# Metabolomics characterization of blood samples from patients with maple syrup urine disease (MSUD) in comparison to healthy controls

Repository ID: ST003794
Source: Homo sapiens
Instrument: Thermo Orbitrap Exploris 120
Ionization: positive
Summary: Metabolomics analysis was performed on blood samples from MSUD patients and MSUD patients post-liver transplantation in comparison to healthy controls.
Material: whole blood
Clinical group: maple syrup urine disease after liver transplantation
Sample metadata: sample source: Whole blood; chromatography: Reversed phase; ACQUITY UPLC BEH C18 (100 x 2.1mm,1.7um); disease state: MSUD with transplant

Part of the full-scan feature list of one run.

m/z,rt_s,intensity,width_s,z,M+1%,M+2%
274.103,37,6.6e5,4,1,11,-
527.159,37,4.0e5,4,1,35,-
130.159,37,3.1e5,19,-,-,-
302.019,37,2.9e5,7,-,-,-
315.068,37,2.9e5,15,-,-,-
73.065,37,1.9e5,6,-,-,-
915.231,37,1.3e5,4,-,-,-
274.092,38,1.3e6,4,1,12,-
244.111,38,1.1e6,3,1,8,31
231.601,38,5.5e5,3,2,24,-
347.018,38,2.9e5,5,-,-,-
487.166,38,2.5e5,7,-,-,-
91.057,38,1.5e5,6,-,-,-
396.981,38,1.4e5,4,-,-,-
850.179,38,1.3e5,2,-,-,-
543.132,38,2.7e5,5,-,-,-
297.083,38,2.2e5,20,-,-,-
292.103,38,2.2e5,4,-,-,-
97.029,38,1.8e5,3,-,-,-
407.166,38,1.7e5,2,-,-,-
199.071,38,1.5e5,5,-,-,-
276.083,38,1.4e5,4,-,-,-
342.015,38,1.4e5,4,-,-,-
188.092,38,1.4e5,3,-,-,-
293.118,38,5.3e5,6,-,-,-
294.112,38,3.2e5,3,-,-,-
119.016,38,3.0e5,3,-,-,-
334.161,38,3.0e5,4,-,-,-
603.154,38,1.7e5,3,-,-,-
262.140,38,1.2e5,5,-,-,-
246.091,39,8.6e5,6,-,-,-
331.045,39,4.5e5,12,-,-,-
431.073,39,1.5e6,3,1,12,-
171.076,39,1.2e6,4,1,12,-
141.066,39,5.6e5,4,-,-,-
198.087,39,5.4e5,3,-,-,-
308.065,39,4.2e5,4,-,-,-
131.082,39,3.4e5,3,-,-,-
293.071,39,3.0e5,2,-,-,-
173.092,39,2.3e5,3,-,-,-
292.059,39,2.2e5,3,-,-,-
277.068,39,2.0e5,3,-,-,-
324.059,39,1.7e5,5,-,-,-
723.164,39,1.5e5,2,-,-,-
131.904,39,1.2e5,29,-,-,-
201.087,39,1.2e5,3,-,-,-
229.088,39,4.4e5,4,2,27,-
132.066,39,2.6e5,3,-,-,-
367.991,39,2.4e5,14,-,-,-
351.151,39,2.2e5,8,-,-,-
457.169,39,1.9e5,2,-,-,-
608.089,39,1.4e5,8,-,-,-
101.060,39,1.3e5,2,-,-,-
156.102,39,1.6e5,2,-,-,-
176.111,39,1.6e5,4,-,-,-
119.086,40,6.3e5,15,-,-,-
177.051,40,2.1e5,3,-,-,-
287.063,40,1.8e5,3,-,-,-
189.123,40,1.3e5,4,-,-,-
112.051,40,9.3e5,3,-,-,-
362.077,40,7.3e5,3,-,-,-
217.130,40,2.8e5,2,-,-,-
409.565,40,2.7e5,3,-,-,-
100.076,40,2.4e5,57,-,-,-
292.115,40,1.8e5,2,-,-,-
402.082,40,1.6e5,2,-,-,-
293.135,40,1.4e5,7,-,-,-
152.047,40,1.3e5,3,-,-,-
900.150,40,1.3e5,2,-,-,-
720.128,40,1.0e6,4,1,21,9
201.016,40,5.5e5,3,-,-,-
465.993,40,3.0e5,4,-,-,-
419.036,40,2.9e5,5,-,-,-
97.076,40,2.3e5,2,-,-,-
765.210,40,2.3e5,3,-,-,-
146.092,40,1.6e5,2,-,-,-
300.119,40,1.4e5,4,-,-,-
225.060,40,1.4e5,12,-,-,-
237.158,40,1.2e5,2,-,-,-
237.063,40,4.0e5,3,-,-,-
369.352,40,2.9e5,25,-,-,-
164.038,40,2.4e5,4,-,-,-
131.118,40,1.8e5,4,-,-,-
69.070,40,1.5e5,7,-,-,-
85.065,40,1.5e5,12,-,-,-
176.128,41,1.0e6,3,1,8,-
206.102,41,9.7e5,3,1,13,-
103.039,41,2.3e5,9,-,-,-
855.067,41,2.2e5,3,-,-,-
773.039,41,2.0e5,5,-,-,-
249.145,41,1.6e5,3,-,-,-
265.043,41,1.6e5,2,-,-,-
263.014,41,1.3e5,5,-,-,-
742.110,41,1.2e5,3,-,-,-
450.019,41,4.8e5,4,-,-,-
379.541,41,2.5e5,3,-,-,-
101.096,41,6.2e5,23,-,-,-
526.954,41,3.8e5,5,-,-,-
287.087,41,3.1e5,4,-,-,-
157.011,41,1.9e5,3,-,-,-
320.109,41,1.5e5,3,-,-,-
91.057,41,1.4e5,5,-,-,-
293.121,41,2.9e5,1,-,-,-
176.103,41,2.5e5,3,-,-,-
852.170,41,1.5e5,3,-,-,-
449.294,41,1.2e5,8,-,-,-
128.071,42,2.5e5,6,-,-,-
83.086,42,1.5e5,11,-,-,-
170.081,42,1.2e5,13,-,-,-
216.123,42,7.5e5,3,-,-,-
231.098,42,2.7e5,4,-,-,-
549.972,42,2.2e5,2,-,-,-
577.967,42,2.1e5,3,-,-,-
246.133,42,1.3e5,4,-,-,-
362.985,43,2.2e5,12,-,-,-
132.066,43,1.9e5,3,-,-,-
262.103,43,1.8e5,3,-,-,-
582.061,43,1.3e5,3,-,-,-
293.125,43,1.2e5,5,-,-,-
223.634,43,8.2e5,2,2,20,-
148.043,43,3.0e5,3,-,-,-
606.085,43,8.3e5,4,1,18,-
188.128,43,4.3e5,4,-,-,-
448.291,43,4.1e5,8,-,-,-
445.157,43,2.7e5,4,1,21,-
293.118,43,2.0e5,4,-,-,-
224.063,43,1.9e5,11,-,-,-
187.144,43,1.7e5,4,-,-,-
174.076,43,1.5e5,6,-,-,-
130.965,43,1.3e5,13,-,-,-
223.064,43,9.3e5,20,-,-,-
187.108,43,2.9e5,4,-,-,-
242.113,43,2.1e5,5,-,-,-
130.086,44,4.4e5,3,-,-,-
148.060,44,2.5e5,4,-,-,-
335.064,44,5.0e5,3,1,10,-
297.108,44,2.9e5,3,-,-,-
684.256,44,2.6e5,6,-,-,-
259.093,44,1.3e6,2,1,10,-
210.071,44,6.5e5,2,-,-,-
667.230,44,3.2e5,3,1,30,-
649.219,44,2.5e5,6,1,37,-
120.981,44,1.4e5,6,-,-,-
316.077,44,1.5e5,12,-,-,-
689.212,44,1.3e5,6,-,-,-
180.088,45,4.2e5,2,-,-,-
245.113,45,2.9e5,3,-,-,-
419.134,45,1.9e5,2,-,-,-
177.956,45,1.4e5,10,-,-,-
466.135,45,9.4e5,2,-,-,-
74.096,45,8.4e5,13,-,-,-
229.118,45,5.7e5,3,1,10,-
175.031,45,3.1e5,12,1,15,-
143.082,45,2.7e5,2,-,-,-
118.086,45,1.7e6,7,-,-,-
325.043,45,5.1e5,3,-,-,-
200.972,45,4.6e5,11,-,-,-
174.087,45,2.6e5,3,-,-,-
105.003,45,1.7e5,11,-,-,-
187.071,45,1.6e5,4,-,-,-
432.057,45,1.6e5,3,-,-,-
189.123,45,1.4e5,2,-,-,-
434.123,45,1.3e5,3,-,-,-
248.113,46,3.4e5,2,-,-,-
119.090,46,3.0e5,1,-,-,-
260.045,46,2.7e5,2,-,-,-
102.970,46,2.4e5,11,-,-,-
212.103,46,2.1e5,3,-,-,-
186.981,46,1.8e5,8,-,-,-
128.904,46,1.4e5,27,-,-,-
333.141,46,1.2e5,3,-,-,-
188.128,46,9.6e5,2,1,8,-
79.021,46,1.2e5,1,-,-,-
238.609,46,1.2e5,2,-,-,-
148.976,46,2.5e5,10,-,-,-
146.027,46,2.4e5,4,-,-,-
101.060,46,1.9e5,4,-,-,-
293.078,46,1.8e5,2,-,-,-
224.068,46,9.1e5,3,1,9,-
474.104,46,5.1e5,2,-,-,-
444.032,46,4.7e5,6,-,-,-
84.960,46,3.4e5,7,-,-,-
206.652,46,1.3e5,4,-,-,-
341.098,46,1.3e5,2,-,-,-
120.090,47,4.5e5,1,-,-,-
140.068,47,3.2e5,2,-,-,-
365.883,47,2.5e5,5,-,-,-
180.032,47,2.3e5,2,-,-,-
193.036,47,1.6e5,4,-,-,-
201.123,47,1.4e5,2,-,-,-
318.129,47,5.1e5,2,-,-,-
180.069,47,2.4e5,2,-,-,-
334.125,47,2.3e5,2,-,-,-
499.065,47,2.0e5,2,-,-,-
755.180,47,1.6e5,1,-,-,-
309.112,47,1.3e5,2,-,-,-
461.093,47,1.3e5,1,-,-,-
463.089,47,1.3e6,2,1,17,-
384.046,47,9.1e5,2,-,-,-
458.082,47,9.0e5,2,-,-,-
